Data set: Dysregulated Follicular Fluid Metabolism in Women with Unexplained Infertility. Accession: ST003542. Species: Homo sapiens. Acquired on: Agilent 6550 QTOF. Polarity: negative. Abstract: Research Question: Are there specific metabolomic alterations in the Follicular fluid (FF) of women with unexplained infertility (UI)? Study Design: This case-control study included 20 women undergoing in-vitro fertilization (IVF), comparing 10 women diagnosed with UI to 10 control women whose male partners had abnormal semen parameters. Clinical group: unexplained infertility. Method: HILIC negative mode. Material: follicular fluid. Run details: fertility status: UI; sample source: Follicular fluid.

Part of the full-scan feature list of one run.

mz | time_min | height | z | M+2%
271.019 | 10.98 | 5.3e2 | - | -
253.827 | 10.98 | 3.4e2 | - | -
218.990 | 10.99 | 1.1e3 | - | -
298.994 | 10.99 | 7.6e2 | - | -
250.992 | 10.99 | 6.1e2 | - | -
335.005 | 10.99 | 5.9e2 | - | -
194.905 | 10.99 | 5.0e2 | - | -
144.044 | 10.99 | 4.8e2 | - | -
621.299 | 10.99 | 4.7e2 | - | -
109.029 | 10.99 | 4.2e2 | - | -
122.025 | 10.99 | 4.1e2 | - | -
393.015 | 10.99 | 3.5e2 | - | -
154.990 | 11.04 | 1.3e3 | - | -
306.995 | 11.04 | 8.9e2 | - | -
198.993 | 11.04 | 8.8e2 | - | -
332.994 | 11.04 | 5.6e2 | - | -
146.024 | 11.04 | 5.5e2 | - | -
349.002 | 11.04 | 4.5e2 | - | -
179.838 | 11.04 | 4.4e2 | - | -
178.992 | 11.08 | 1.2e3 | - | -
262.999 | 11.08 | 9.4e2 | - | -
270.984 | 11.08 | 7.4e2 | - | -
249.038 | 11.08 | 7.2e2 | - | -
243.160 | 11.08 | 5.9e2 | - | -
200.997 | 11.08 | 5.0e2 | - | -
256.823 | 11.08 | 5.0e2 | - | -
266.104 | 11.08 | 4.3e2 | - | -
323.008 | 11.12 | 1.1e3 | - | -
304.994 | 11.12 | 8.8e2 | - | -
135.017 | 11.12 | 6.2e2 | - | -
261.814 | 11.12 | 4.2e2 | - | -
335.037 | 11.12 | 4.1e2 | - | -
423.003 | 11.12 | 4.0e2 | - | -
300.992 | 11.13 | 1.0e3 | - | -
173.828 | 11.13 | 9.7e2 | - | -
284.994 | 11.13 | 9.6e2 | - | -
223.839 | 11.13 | 8.8e2 | - | -
159.031 | 11.13 | 3.6e2 | - | -
185.118 | 11.15 | 1.0e3 | - | -
281.003 | 11.15 | 9.8e2 | - | -
310.998 | 11.15 | 6.7e2 | - | -
351.002 | 11.15 | 6.6e2 | - | -
405.013 | 11.15 | 6.6e2 | - | -
161.003 | 11.15 | 6.5e2 | - | -
313.001 | 11.15 | 6.4e2 | - | -
371.008 | 11.15 | 5.2e2 | - | -
281.998 | 11.15 | 3.8e2 | - | -
170.987 | 11.17 | 1.3e3 | - | -
258.995 | 11.17 | 1.1e3 | - | -
273.017 | 11.17 | 8.0e2 | - | -
383.011 | 11.17 | 7.5e2 | - | -
238.994 | 11.17 | 6.9e2 | - | -
159.010 | 11.17 | 5.8e2 | - | -
149.005 | 11.17 | 5.2e2 | - | -
294.986 | 11.18 | 1.2e3 | - | -
190.997 | 11.18 | 1.0e3 | - | -
126.904 | 11.18 | 8.2e2 | - | -
379.008 | 11.18 | 6.4e2 | - | -
135.043 | 11.18 | 5.6e2 | - | -
144.046 | 11.18 | 3.9e2 | - | -
134.018 | 11.20 | 1.4e3 | - | -
199.001 | 11.20 | 1.1e3 | - | -
307.000 | 11.20 | 1.0e3 | - | -
208.984 | 11.20 | 8.8e2 | - | -
210.993 | 11.20 | 7.2e2 | - | -
197.002 | 11.20 | 6.3e2 | - | -
154.868 | 11.20 | 4.8e2 | - | -
153.019 | 11.20 | 4.8e2 | - | -
415.021 | 11.20 | 3.9e2 | - | -
262.995 | 11.25 | 1.3e3 | - | -
425.016 | 11.25 | 3.7e2 | - | -
190.994 | 11.28 | 1.2e3 | - | -
209.003 | 11.28 | 1.0e3 | - | -
336.993 | 11.28 | 8.7e2 | - | -
369.036 | 11.28 | 4.8e2 | - | -
119.051 | 11.28 | 4.4e2 | - | -
429.011 | 11.28 | 4.4e2 | - | -
249.034 | 11.32 | 7.3e2 | - | -
235.993 | 11.32 | 6.3e2 | - | -
345.208 | 11.32 | 5.6e2 | - | -
315.000 | 11.34 | 7.5e2 | - | -
304.987 | 11.34 | 7.3e2 | - | -
293.176 | 11.34 | 4.7e2 | - | -
185.003 | 11.34 | 4.1e2 | - | -
342.007 | 11.34 | 3.3e2 | - | -
257.071 | 11.34 | 3.3e2 | - | -
193.035 | 11.35 | 1.3e3 | - | -
289.004 | 11.35 | 1.2e3 | - | -
161.006 | 11.35 | 1.1e3 | - | -
210.999 | 11.35 | 1.0e3 | - | -
318.994 | 11.35 | 8.8e2 | - | -
283.265 | 11.35 | 6.8e2 | - | -
389.108 | 11.35 | 4.1e2 | - | -
239.090 | 11.35 | 3.3e2 | - | -
193.994 | 11.35 | 3.1e2 | - | -
463.004 | 11.35 | 2.6e2 | - | -
292.984 | 11.37 | 8.4e2 | - | -
310.993 | 11.37 | 5.6e2 | - | -
200.994 | 11.37 | 5.3e2 | - | -
104.996 | 11.37 | 4.7e2 | - | -
374.986 | 11.37 | 4.6e2 | - | -
175.829 | 11.37 | 4.1e2 | - | -
348.998 | 11.39 | 8.8e2 | - | -
413.006 | 11.39 | 4.3e2 | - | -
167.020 | 11.44 | 9.8e2 | - | -
182.987 | 11.44 | 9.4e2 | - | -
356.998 | 11.44 | 8.1e2 | - | -
371.004 | 11.44 | 5.7e2 | - | -
309.171 | 11.44 | 4.2e2 | - | -
251.129 | 11.44 | 3.5e2 | - | -
240.989 | 11.47 | 1.2e3 | - | -
223.839 | 11.47 | 1.0e3 | - | -
515.300 | 11.47 | 9.1e2 | - | -
176.013 | 11.47 | 6.9e2 | - | -
418.999 | 11.47 | 4.3e2 | - | -
429.038 | 11.47 | 3.2e2 | - | -
383.005 | 11.49 | 6.9e2 | - | -
360.994 | 11.49 | 5.4e2 | - | -
156.991 | 11.49 | 4.5e2 | - | -
433.068 | 11.49 | 3.8e2 | - | -
323.004 | 11.51 | 1.2e3 | - | -
165.055 | 11.51 | 8.5e2 | - | -
317.099 | 11.51 | 8.4e2 | - | -
209.082 | 11.51 | 8.0e2 | - | -
383.013 | 11.51 | 7.9e2 | - | -
296.998 | 11.51 | 7.5e2 | - | -
352.999 | 11.51 | 6.2e2 | - | -
159.029 | 11.51 | 4.3e2 | - | -
151.017 | 11.51 | 3.5e2 | - | -
253.825 | 11.51 | 3.4e2 | - | -
397.171 | 11.51 | 3.3e2 | - | -
267.073 | 11.52 | 1.2e3 | - | -
161.003 | 11.52 | 9.5e2 | - | -
177.018 | 11.52 | 8.5e2 | - | -
238.992 | 11.52 | 8.2e2 | - | -
219.004 | 11.52 | 8.2e2 | - | -
285.037 | 11.52 | 6.3e2 | - | -
403.002 | 11.52 | 5.2e2 | - | -
375.000 | 11.52 | 4.9e2 | - | -
516.306 | 11.52 | 4.5e2 | - | -
260.995 | 11.54 | 9.2e2 | - | -
645.241 | 11.54 | 9.1e2 | - | -
347.087 | 11.54 | 4.6e2 | - | -
243.988 | 11.54 | 3.6e2 | - | -
294.991 | 11.56 | 1.1e3 | - | -
302.057 | 11.56 | 7.3e2 | - | -
171.018 | 11.56 | 6.2e2 | - | -
170.017 | 11.56 | 4.8e2 | - | -
109.029 | 11.56 | 4.3e2 | - | -
183.030 | 11.56 | 4.0e2 | - | -
218.806 | 11.56 | 3.6e2 | - | -
303.050 | 11.57 | 7.7e2 | - | -
145.013 | 11.57 | 6.7e2 | - | -
371.012 | 11.57 | 6.3e2 | - | -
401.006 | 11.57 | 5.9e2 | - | -
391.285 | 11.57 | 3.9e2 | - | -
103.001 | 11.57 | 2.6e2 | - | -
206.996 | 11.59 | 1.3e3 | - | -
323.034 | 11.59 | 1.1e3 | - | -
644.246 | 11.59 | 8.8e2 | - | -
418.072 | 11.59 | 8.0e2 | - | -
387.000 | 11.59 | 7.1e2 | - | -
273.015 | 11.59 | 6.7e2 | - | -
190.015 | 11.59 | 5.2e2 | - | -
158.982 | 11.59 | 4.8e2 | - | -
421.002 | 11.59 | 4.1e2 | - | -
281.175 | 11.59 | 3.7e2 | - | -
261.812 | 11.59 | 3.2e2 | - | -
345.004 | 11.64 | 6.5e2 | - | -
399.002 | 11.64 | 5.4e2 | - | -
149.003 | 11.64 | 4.4e2 | - | -
151.001 | 11.64 | 4.4e2 | - | -
280.993 | 11.68 | 1.1e3 | - | -
159.009 | 11.68 | 6.3e2 | - | -
395.014 | 11.68 | 5.9e2 | - | -
209.047 | 11.68 | 5.4e2 | - | -
257.175 | 11.68 | 4.8e2 | - | -
182.990 | 11.70 | 1.1e3 | - | -
272.997 | 11.70 | 9.3e2 | - | -
413.015 | 11.70 | 4.8e2 | - | -
119.033 | 11.70 | 4.1e2 | - | -
427.014 | 11.70 | 3.2e2 | - | -
646.243 | 11.70 | 3.0e2 | - | -
118.029 | 11.71 | 1.2e3 | - | -
342.988 | 11.71 | 7.3e2 | - | -
310.991 | 11.71 | 5.9e2 | - | -
421.013 | 11.71 | 4.3e2 | - | -
323.001 | 11.73 | 1.2e3 | - | -
315.004 | 11.73 | 9.2e2 | - | -
161.842 | 11.73 | 4.7e2 | - | -
397.025 | 11.73 | 4.7e2 | - | -
157.011 | 11.73 | 4.7e2 | - | -
177.019 | 11.75 | 1.0e3 | - | -
368.993 | 11.75 | 8.8e2 | - | -
383.007 | 11.75 | 8.6e2 | - | -
345.208 | 11.75 | 4.5e2 | - | -
186.874 | 11.75 | 4.3e2 | - | -
108.021 | 11.75 | 4.0e2 | - | -
504.308 | 11.76 | 7.2e2 | - | -
187.133 | 11.76 | 6.5e2 | - | -
